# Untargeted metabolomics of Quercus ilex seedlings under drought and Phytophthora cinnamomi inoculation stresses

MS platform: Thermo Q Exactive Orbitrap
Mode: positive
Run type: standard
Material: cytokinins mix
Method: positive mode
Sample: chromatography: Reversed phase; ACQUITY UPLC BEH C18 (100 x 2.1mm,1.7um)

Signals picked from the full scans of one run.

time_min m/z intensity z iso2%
0.37 192.9716 5.0e5 - -
0.37 139.9877 4.0e5 - -
0.37 169.9900 3.8e5 - -
0.37 189.9761 2.6e5 - -
0.37 188.9782 2.2e5 - -
0.38 186.9581 1.5e6 1 -
0.38 177.0335 1.4e6 - -
0.38 149.9717 1.3e6 - -
0.38 162.0338 1.3e6 - -
0.38 176.9740 1.1e6 - -
0.38 176.0131 1.1e6 - -
0.38 250.9557 8.4e5 - -
0.38 88.9810 7.9e5 - -
0.38 213.0003 7.3e5 - -
0.38 268.9665 6.7e5 - -
0.38 150.0758 6.0e5 - -
0.38 163.9873 5.5e5 - -
0.38 153.9556 5.3e5 - -
0.38 117.9455 5.2e5 - -
0.38 138.0547 4.4e5 - -
0.38 88.9680 4.0e5 - -
0.38 97.9684 3.5e5 - -
0.39 139.9630 1.4e6 - -
0.39 131.9612 1.4e6 - -
0.39 195.0441 1.2e6 - -
0.39 78.9968 1.0e6 - -
0.39 216.9954 1.0e6 - -
0.39 164.9478 9.7e5 - -
0.39 170.9898 8.8e5 - -
0.39 146.9373 7.5e5 - -
0.39 185.0054 7.1e5 - -
0.39 231.0109 6.4e5 - -
0.39 135.9561 5.5e5 - -
0.39 217.0317 5.4e5 - -
0.39 174.9847 4.9e5 - -
0.39 158.9720 4.8e5 - -
0.40 144.9812 1.3e6 - -
0.40 171.9911 1.3e6 - -
0.40 88.9523 9.6e5 - -
0.40 106.9761 9.2e5 - -
0.40 161.0096 5.6e5 - -
0.40 149.9528 4.5e5 - -
0.40 176.9710 4.3e5 - -
0.40 143.0342 4.2e5 - -
0.40 160.9596 4.0e5 - -
0.40 111.9681 3.8e5 - -
0.40 87.9602 2.6e5 - -
0.43 196.9610 8.6e5 - -
0.43 192.9920 6.5e5 - -
0.44 129.0520 1.4e6 - -
0.44 236.0712 1.3e6 - -
0.44 173.0781 1.2e6 - -
0.44 157.0832 8.1e5 - -
0.44 215.1249 5.8e5 - -
0.44 217.1041 5.3e5 - -
0.44 185.0417 5.0e5 - -
0.44 213.1093 3.9e5 - -
0.44 171.0623 3.7e5 - -
0.44 301.1407 3.4e5 - -
0.44 271.1512 2.6e5 - -
0.46 308.9212 1.1e6 - -
0.46 248.9670 6.8e5 - -
0.47 259.9642 1.0e6 - -
0.47 329.9426 9.7e5 - -
0.47 213.9587 9.1e5 - -
0.47 231.9693 8.8e5 - -
0.47 203.0523 4.6e5 - -
0.47 245.9849 3.5e5 - -
0.48 80.0493 1.4e6 - -
0.48 116.0704 1.2e6 - -
0.48 154.0441 5.5e5 - -
0.48 123.0551 5.1e5 - -
0.48 222.1121 4.1e5 - -
0.48 259.1470 2.9e5 - -
0.48 325.9148 1.9e5 - -
0.48 125.0708 1.8e5 - -
0.48 161.9726 1.7e5 - -
0.50 108.0806 1.4e6 - -
0.50 236.1138 6.8e5 - -
0.50 122.0962 6.0e5 - -
0.50 100.9882 3.7e5 - -
0.50 243.9062 2.6e5 - -
0.50 104.0704 1.9e5 - -
0.50 160.9766 1.9e5 - -
0.50 137.0958 1.6e5 - -
0.50 86.0962 1.5e5 - -
0.51 205.0029 1.1e6 - -
0.51 177.9804 9.0e5 - -
0.51 192.1380 5.8e5 - -
0.51 151.0962 4.6e5 - -
0.51 131.0701 3.7e5 - -
0.51 132.9828 3.1e5 - -
0.51 294.9195 2.4e5 - -
0.51 208.1329 2.4e5 - -
0.51 174.9753 1.8e5 - -
0.51 197.1534 1.7e5 - -
0.51 174.9848 1.6e5 - -
0.51 132.1017 1.6e5 - -
0.51 179.1193 1.4e5 - -
0.51 238.2009 1.3e5 - -
0.52 125.9861 8.8e5 - -
0.52 119.9866 8.2e5 - -
0.52 130.9874 8.1e5 - -
0.52 205.9872 8.1e5 - -
0.52 128.9869 7.7e5 - -
0.52 210.0182 7.5e5 - -
0.52 160.0053 7.2e5 - -
0.52 162.9888 7.1e5 - -
0.52 192.9791 6.6e5 - -
0.52 129.9795 6.3e5 - -
0.52 116.9835 6.2e5 - -
0.52 194.0073 5.9e5 - -
0.52 102.9679 5.7e5 - -
0.52 163.9873 5.7e5 - -
0.52 171.9890 5.2e5 - -
0.52 88.9682 5.1e5 - -
0.52 154.9553 4.0e5 - -
0.52 175.9883 3.9e5 - -
0.52 182.0233 3.6e5 - -
0.52 165.9845 3.6e5 - -
0.52 184.9886 2.7e5 - -
0.52 119.9793 2.4e5 - -
0.52 139.9877 2.4e5 - -
0.52 172.9876 2.2e5 - -
0.52 163.9558 2.2e5 - -
0.52 157.9776 2.1e5 - -
0.52 180.0335 1.9e5 - -
0.52 97.0646 1.6e5 - -
0.52 100.1118 1.5e5 - -
0.54 171.0331 1.1e6 - -
0.54 149.9972 9.4e5 - -
0.54 146.9737 8.4e5 - -
0.54 201.0234 5.9e5 - -
0.54 158.9975 4.4e5 - -
0.54 175.9966 4.1e5 - -
0.54 178.9998 3.9e5 - -
0.54 141.0024 3.8e5 - -
0.54 139.0543 3.5e5 - -
0.54 159.9818 3.0e5 - -
0.54 188.0001 2.6e5 - -
0.54 168.9570 2.4e5 - -
0.54 223.9973 2.4e5 - -
0.54 168.9826 2.0e5 - -
0.54 181.0326 1.9e5 - -
0.54 191.0236 1.7e5 - -
0.54 200.9832 1.7e5 - -
0.54 280.1620 1.6e5 - -
0.54 167.0491 1.4e5 - -
0.54 189.0045 1.4e5 - -
0.54 184.0257 1.4e5 - -
0.55 243.9428 9.0e5 - -
0.55 238.9791 7.3e5 - -
0.55 135.9816 6.2e5 - -
0.55 216.9556 4.9e5 - -
0.55 282.9062 4.8e5 - -
0.55 225.9558 4.7e5 - -
0.55 247.9739 2.7e5 - -
0.56 146.9800 2.3e5 - -
0.58 202.9837 1.2e5 - -
0.59 147.0843 3.5e5 - -
0.59 183.1376 1.1e5 - -
0.61 261.1305 1.6e5 - -
0.61 367.2686 1.1e5 - -
0.62 331.2087 2.1e5 - -
0.62 150.0911 1.2e5 - -
0.62 191.1274 9.8e4 - -
0.63 114.0548 2.2e5 - -
0.63 124.0966 2.1e5 - -
0.63 111.0551 1.9e5 - -
0.65 158.9637 7.0e5 - -
0.65 271.2627 2.1e5 - -
0.65 269.2471 1.2e5 - -
0.65 159.1377 1.1e5 - -
0.65 135.1165 1.0e5 - -
0.66 134.0809 1.1e6 - -
0.66 98.9806 2.7e5 - -
0.66 147.0649 2.4e5 - -
0.66 413.4166 1.2e5 - -
0.66 133.0646 1.2e5 - -
0.66 74.0680 1.2e5 - -
0.66 171.0619 1.2e5 - -
0.67 152.9689 3.5e5 - -
0.67 165.0755 2.3e5 - -
0.67 176.0915 1.7e5 - -
0.67 113.0959 1.2e5 - -
0.67 172.0964 1.1e5 - -
0.69 198.9086 1.3e6 - -
0.69 224.9634 7.2e5 - -
0.69 116.0105 6.1e5 - -
0.69 170.9968 2.3e5 - -
0.69 188.9243 2.2e5 - -
0.69 161.9726 1.9e5 - -
0.69 257.2471 1.7e5 - -
0.69 261.1845 1.6e5 - -
0.69 80.9734 1.1e5 - -
0.69 121.1010 1.0e5 - -
0.70 281.8984 5.7e5 - -
0.70 160.0128 4.5e5 - -
0.70 250.8798 1.8e5 - -
0.70 129.9549 1.5e5 - -
